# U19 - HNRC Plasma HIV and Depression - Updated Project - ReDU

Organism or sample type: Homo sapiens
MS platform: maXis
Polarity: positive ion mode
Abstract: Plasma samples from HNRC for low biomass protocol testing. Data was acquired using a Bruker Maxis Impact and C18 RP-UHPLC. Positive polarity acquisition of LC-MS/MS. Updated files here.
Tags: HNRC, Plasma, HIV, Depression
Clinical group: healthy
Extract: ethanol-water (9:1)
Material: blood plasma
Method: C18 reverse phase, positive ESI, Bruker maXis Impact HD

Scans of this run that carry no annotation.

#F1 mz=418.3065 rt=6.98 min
#mass | Relative
90.0552 | 0.18
132.0767 | 1.00
133.0782 | 0.05
418.3033 | 0.12

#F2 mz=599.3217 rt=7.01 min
#mass | Relative
98.9832 | 0.08
121.0999 | 0.03
149.1315 | 0.03
155.0102 | 0.12
265.2526 | 0.05
339.2901 | 1.00
340.2927 | 0.23

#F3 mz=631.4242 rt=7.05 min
#mass | Relative
317.1792 | 0.37
318.1830 | 0.09
335.1894 | 1.00
336.1937 | 0.22
337.1960 | 0.04
353.2005 | 0.81
354.2030 | 0.17
595.4068 | 0.04

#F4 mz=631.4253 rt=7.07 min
#mass | Relative
317.1791 | 0.48
318.1811 | 0.05
335.1906 | 1.00
336.1933 | 0.22
337.1972 | 0.03
353.2007 | 0.74
354.2047 | 0.13
355.2095 | 0.03

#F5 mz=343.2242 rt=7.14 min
#mass | Relative
131.0853 | 0.60
146.0970 | 0.96
164.1074 | 0.55
175.1509 | 0.56
192.1028 | 0.54
284.2430 | 0.64
298.2484 | 1.00
326.2471 | 0.77
341.1877 | 0.59
343.2232 | 0.62

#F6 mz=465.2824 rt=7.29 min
#mass | Relative
95.0858 | 0.07
133.1023 | 0.05
145.1025 | 0.06
292.3017 | 0.72
293.3008 | 0.22
310.3057 | 0.15
359.1936 | 0.07
390.2730 | 0.09
446.3045 | 0.06
465.2814 | 1.00

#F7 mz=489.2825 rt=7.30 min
#mass | Relative
81.0689 | 0.06
135.1162 | 0.08
176.9907 | 0.06
189.1650 | 0.07
325.2190 | 0.06
341.1794 | 0.23
359.1883 | 0.26
360.1976 | 0.05
419.1787 | 0.07
489.2818 | 1.00

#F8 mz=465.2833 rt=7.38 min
#mass | Relative
145.0969 | 0.07
169.1001 | 0.09
173.1334 | 0.06
203.1832 | 0.09
269.2251 | 0.10
287.2337 | 0.16
292.3001 | 0.16
310.3114 | 0.10
341.1803 | 0.15
465.2828 | 1.00

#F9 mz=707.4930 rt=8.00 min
#mass | Relative
644.0159 | 0.02
707.4934 | 1.00

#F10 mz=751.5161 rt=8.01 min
#mass | Relative
437.2040 | 0.09
493.3957 | 0.07
665.0924 | 0.05
751.5190 | 1.00

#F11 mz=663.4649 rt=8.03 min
#mass | Relative
133.0862 | 0.02
663.4660 | 1.00

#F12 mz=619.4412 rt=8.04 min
#mass | Relative
331.9528 | 0.08
393.9709 | 0.21
413.9750 | 0.12
415.9734 | 0.13
455.9884 | 0.18
475.9920 | 0.16
477.9905 | 0.35
540.0049 | 1.00
558.0176 | 0.28
619.4398 | 0.68

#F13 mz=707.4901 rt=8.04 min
#mass | Relative
644.0159 | 0.05
707.4924 | 1.00

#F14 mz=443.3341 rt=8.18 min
#mass | Relative
139.1079 | 0.05
176.9905 | 0.11
389.3392 | 0.04
390.3548 | 0.04
441.2366 | 0.18
443.3341 | 1.00

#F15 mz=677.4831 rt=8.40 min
#mass | Relative
341.1561 | 0.04
350.2590 | 0.11
351.2220 | 0.07
353.2655 | 0.32
367.2014 | 0.07
368.1976 | 0.04
369.2209 | 0.05
373.2119 | 0.11
374.2130 | 0.05
677.4825 | 1.00

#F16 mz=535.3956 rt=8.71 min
#mass | Relative
173.1331 | 0.05
219.1352 | 0.12
339.2509 | 1.00
340.2514 | 0.16
447.3146 | 0.05
533.3207 | 0.07
533.3820 | 0.07
535.3956 | 0.22

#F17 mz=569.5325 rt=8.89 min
#mass | Relative
123.0413 | 0.06
184.8892 | 0.05
267.1246 | 0.07
317.2509 | 0.07
513.2974 | 0.05
535.3350 | 0.17
536.3372 | 0.06
551.5220 | 0.08
552.5244 | 0.07
569.5333 | 1.00

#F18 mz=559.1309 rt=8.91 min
#mass | Relative
223.0623 | 0.04
224.0638 | 0.03
225.0558 | 0.03
281.0514 | 0.02
301.0651 | 0.03
301.2084 | 0.03
355.0704 | 0.03
357.0630 | 0.06
358.0647 | 0.02
559.1296 | 1.00

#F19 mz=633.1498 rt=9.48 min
#mass | Relative
223.0636 | 0.05
224.0626 | 0.04
225.0574 | 0.04
285.0078 | 0.04
287.0067 | 0.05
355.0710 | 0.05
356.0696 | 0.07
357.0693 | 0.10
361.0212 | 0.03
633.1509 | 1.00

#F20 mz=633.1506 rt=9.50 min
#mass | Relative
223.0629 | 0.05
224.0637 | 0.03
281.0502 | 0.03
285.0074 | 0.03
287.0040 | 0.04
299.0580 | 0.04
355.0695 | 0.04
356.0746 | 0.06
357.0696 | 0.11
633.1515 | 1.00

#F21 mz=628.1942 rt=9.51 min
#mass | Relative
223.0635 | 0.53
225.0429 | 0.28
266.9988 | 0.19
285.0098 | 0.46
299.0623 | 0.50
355.0682 | 1.00
356.0701 | 0.39
357.0703 | 0.20
359.0322 | 0.26
371.1042 | 0.23

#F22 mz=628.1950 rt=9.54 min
#mass | Relative
223.0632 | 0.39
285.0103 | 0.27
286.0093 | 0.13
299.0604 | 0.36
300.0589 | 0.11
355.0692 | 1.00
356.0719 | 0.45
357.0639 | 0.21
359.0260 | 0.21
371.1019 | 0.20

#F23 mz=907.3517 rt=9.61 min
#mass | Relative
283.0187 | 0.02
284.8160 | 0.02
342.7731 | 0.02
887.3729 | 0.02
907.3490 | 1.00

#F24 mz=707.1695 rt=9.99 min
#mass | Relative
225.0520 | 0.03
281.0504 | 0.03
299.0616 | 0.07
355.0697 | 0.07
356.0693 | 0.06
357.0687 | 0.09
359.0310 | 0.04
360.0284 | 0.03
431.0904 | 0.03
707.1672 | 1.00

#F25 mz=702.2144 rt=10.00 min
#mass | Relative
223.0637 | 0.62
285.0096 | 0.42
299.0618 | 0.50
341.0178 | 0.20
355.0694 | 1.00
356.0701 | 0.39
357.0668 | 0.20
359.0280 | 0.54
371.1032 | 0.36
429.0883 | 0.35

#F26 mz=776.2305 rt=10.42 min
#mass | Relative
223.0626 | 0.36
281.0499 | 0.17
285.0092 | 0.22
299.0604 | 0.35
355.0693 | 1.00
356.0702 | 0.39
357.0674 | 0.26
359.0288 | 0.35
371.1008 | 0.38
429.0887 | 0.21

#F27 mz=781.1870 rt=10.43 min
#mass | Relative
223.0620 | 0.05
299.0643 | 0.06
355.0697 | 0.13
356.0705 | 0.10
357.0666 | 0.10
371.1013 | 0.04
372.1024 | 0.05
373.0966 | 0.07
431.0882 | 0.04
781.1876 | 1.00

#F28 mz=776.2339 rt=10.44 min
#mass | Relative
223.0623 | 0.28
281.0524 | 0.16
285.0110 | 0.24
299.0616 | 0.47
355.0696 | 1.00
356.0696 | 0.46
357.0685 | 0.18
359.0288 | 0.36
371.1007 | 0.33
429.0876 | 0.23

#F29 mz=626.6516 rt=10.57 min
#mass | Relative
190.9001 | 0.05
355.0674 | 0.09
394.9780 | 0.06
478.9842 | 0.05
541.0089 | 0.17
542.0183 | 0.09
559.0145 | 0.04
623.0314 | 0.85
624.0331 | 1.00
625.0399 | 0.11

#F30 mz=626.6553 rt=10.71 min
#mass | Relative
190.9025 | 0.09
355.0722 | 0.10
456.9857 | 0.05
477.9834 | 0.06
541.0034 | 0.11
542.0122 | 0.11
559.0191 | 0.13
623.0316 | 1.00
624.0317 | 0.79
625.0399 | 0.11

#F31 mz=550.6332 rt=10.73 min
#mass | Relative
142.9373 | 0.10
169.0486 | 0.06
213.0074 | 0.06
235.1309 | 0.06
277.1115 | 0.05
298.3403 | 0.06
323.1456 | 0.05
494.0009 | 0.11
548.0476 | 0.11
550.6264 | 1.00

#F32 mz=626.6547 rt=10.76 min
#mass | Relative
355.0665 | 0.08
476.9955 | 0.09
477.9974 | 0.07
541.0076 | 0.17
542.0075 | 0.08
559.0213 | 0.08
622.0374 | 0.08
623.0345 | 1.00
624.0316 | 0.94
625.0359 | 0.11

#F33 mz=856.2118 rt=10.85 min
#mass | Relative
223.0640 | 0.14
300.0637 | 0.14
355.0714 | 0.38
356.0703 | 0.34
357.0684 | 0.46
358.0681 | 0.19
361.0275 | 0.15
371.0999 | 0.14
373.0958 | 0.16
856.2055 | 1.00

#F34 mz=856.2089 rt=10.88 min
#mass | Relative
223.0629 | 0.14
355.0694 | 0.39
356.0719 | 0.43
357.0692 | 0.54
358.0679 | 0.21
359.0294 | 0.16
361.0250 | 0.19
372.1025 | 0.14
373.1000 | 0.17
856.2065 | 1.00

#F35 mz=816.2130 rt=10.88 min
#mass | Relative
149.0448 | 0.21
167.0538 | 0.25
239.0960 | 0.37
281.0480 | 0.23
285.0094 | 0.21
299.0634 | 0.68
355.0695 | 1.00
356.0710 | 0.39
357.0657 | 0.24
359.0300 | 0.22

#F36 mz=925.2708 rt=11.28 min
#mass | Relative
223.0624 | 0.15
299.0607 | 0.27
355.0704 | 1.00
356.0716 | 0.32
357.0693 | 0.17
359.0279 | 0.32
371.1009 | 0.46
372.1007 | 0.16
429.0896 | 0.37
430.0893 | 0.16

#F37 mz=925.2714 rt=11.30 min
#mass | Relative
223.0629 | 0.18
299.0630 | 0.29
355.0705 | 1.00
356.0704 | 0.31
357.0684 | 0.21
359.0294 | 0.32
371.1020 | 0.43
372.1025 | 0.17
429.0887 | 0.39
445.1202 | 0.16

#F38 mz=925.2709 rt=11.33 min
#mass | Relative
223.0639 | 0.20
285.0098 | 0.15
299.0612 | 0.30
355.0704 | 1.00
356.0703 | 0.37
357.0673 | 0.23
359.0282 | 0.32
371.1012 | 0.40
429.0884 | 0.35
430.0894 | 0.17

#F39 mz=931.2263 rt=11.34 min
#mass | Relative
299.0642 | 0.26
355.0687 | 0.35
356.0657 | 0.18
357.0659 | 0.40
358.0684 | 0.20
360.0356 | 0.16
361.0281 | 0.18
374.1020 | 0.13
929.2275 | 1.00
931.2233 | 0.69

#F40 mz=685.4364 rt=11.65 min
#mass | Relative
685.4355 | 1.00

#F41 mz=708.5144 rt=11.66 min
#mass | Relative
439.1996 | 0.12
495.2675 | 0.65
496.2732 | 0.32
551.3297 | 0.93
552.3345 | 0.29
553.3331 | 0.09
607.3915 | 1.00
608.3935 | 0.39
663.4536 | 0.71
664.4573 | 0.37

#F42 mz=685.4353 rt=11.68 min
#mass | Relative
685.4360 | 1.00

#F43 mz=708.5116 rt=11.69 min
#mass | Relative
495.2661 | 0.68
496.2721 | 0.27
551.3288 | 0.83
552.3318 | 0.38
553.3366 | 0.10
607.3907 | 1.00
608.3948 | 0.42
663.4537 | 0.70
664.4572 | 0.32
665.4606 | 0.09

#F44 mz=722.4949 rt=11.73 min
#mass | Relative
495.2669 | 0.09
496.2692 | 0.04
551.3262 | 0.12
607.3896 | 0.05
608.3917 | 0.04
663.4515 | 0.05
685.4368 | 1.00
686.4394 | 0.24

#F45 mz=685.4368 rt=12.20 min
#mass | Relative
90.9798 | 0.06
104.0207 | 0.05
158.9657 | 0.06
175.0287 | 0.06
181.0828 | 0.05
216.9219 | 0.13
218.9206 | 0.06
226.9539 | 0.05
683.6110 | 0.07
685.4359 | 1.00

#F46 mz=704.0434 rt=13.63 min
#mass | Relative
602.0311 | 0.13
622.0294 | 0.06
644.0099 | 1.00
645.0072 | 0.16

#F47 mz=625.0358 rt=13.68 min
#mass | Relative
477.9889 | 0.04
540.0063 | 0.11
558.0167 | 0.04
622.0283 | 1.00
623.0311 | 0.19

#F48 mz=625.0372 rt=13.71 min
#mass | Relative
477.9884 | 0.04
540.0056 | 0.12
558.0169 | 0.04
622.0283 | 1.00
623.0311 | 0.18
